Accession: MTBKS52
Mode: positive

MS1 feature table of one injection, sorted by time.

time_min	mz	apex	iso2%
14.79	245.894	3.3e1	-
14.79	637.318	2.5e1	-
14.79	560.533	1.5e1	-
14.79	558.514	1.1e1	-
14.80	538.542	1.8e1	-
14.80	512.525	1.1e1	-
14.80	312.256	5.1e0	-
14.81	284.923	4.0e1	-
14.81	494.477	2.2e1	-
14.81	530.490	1.0e1	-
14.82	241.893	2.4e1	-
14.82	507.492	9.1e0	-
14.82	555.597	6.1e0	-
14.82	138.985	1.4e1	-
14.82	523.523	1.3e1	-
14.82	658.628	1.1e1	-
14.82	497.504	1.1e1	-
14.82	102.094	1.0e1	-
14.82	502.453	8.6e0	-
14.83	606.590	1.8e1	-
14.83	518.492	1.6e1	-
14.83	593.603	1.2e1	-
14.84	282.289	3.6e1	-
14.84	114.021	1.8e1	-
14.84	588.542	1.3e1	-
14.84	102.099	1.1e1	-
14.84	544.495	9.1e0	-
14.84	185.996	5.1e0	-
14.85	592.582	1.7e1	-
14.85	101.016	1.4e1	-
14.85	556.505	8.9e0	-
14.86	125.972	1.3e1	-
14.86	352.196	9.1e0	-
14.86	454.439	8.3e0	-
14.87	144.988	2.1e1	-
14.87	244.897	1.8e1	-
14.87	311.268	1.2e1	-
14.87	594.608	2.3e1	-
14.87	117.964	1.5e1	-
14.87	498.512	1.2e1	-
14.87	101.970	1.1e1	-
14.87	686.533	9.1e0	-
14.87	157.001	7.8e0	-
14.88	117.967	2.2e1	-
14.89	313.288	2.7e1	-
14.89	256.931	2.0e1	-
14.90	580.589	2.2e1	-
14.91	576.563	1.7e1	-
14.91	578.590	1.6e1	-
14.91	551.562	9.1e0	-
14.91	167.991	9.1e0	-
14.91	102.513	6.1e0	-
14.92	282.926	8.1e0	-
14.93	241.896	2.7e1	-
14.93	522.513	2.5e1	-
14.93	510.498	2.1e1	-
14.93	637.316	1.6e1	-
14.93	610.629	1.6e1	-
14.94	534.503	1.8e1	-
14.94	546.520	1.6e1	-
14.94	100.964	1.1e1	-
14.94	466.446	1.0e1	-
14.94	167.998	9.1e0	-
14.95	141.960	2.4e1	-
14.96	539.198	1.4e1	-
14.96	179.002	1.1e1	-
14.96	483.499	7.1e0	-
14.97	564.566	2.1e1	-
14.97	650.658	1.3e1	-
14.97	523.516	1.3e1	-
14.97	561.517	8.1e0	-
14.98	576.560	1.8e1	-
14.98	560.538	1.6e1	-
14.98	624.651	1.4e1	-
14.98	103.966	1.1e1	-
14.98	638.345	6.1e0	-
14.98	113.971	2.0e1	-
14.99	313.914	2.0e1	-
14.99	101.973	9.1e0	-
15.00	524.530	2.9e1	-
15.00	552.554	2.6e1	-
15.00	568.583	2.5e1	-
15.01	142.998	3.7e1	-
15.01	727.696	6.1e0	-
15.02	165.994	3.5e1	-
15.02	137.972	2.1e1	-
15.02	509.502	1.7e1	-
15.02	154.968	8.1e0	-
15.02	573.544	5.1e0	-
15.02	717.682	4.1e0	-
15.03	566.573	2.6e1	-
15.03	616.596	1.8e1	-
15.03	125.978	1.4e1	-
15.03	565.562	1.3e1	-
15.03	172.986	7.3e0	-
15.03	111.468	6.2e0	-
15.04	538.540	2.5e1	-
15.04	100.084	5.1e0	-
15.04	494.479	2.3e1	-
15.04	113.965	1.5e1	-
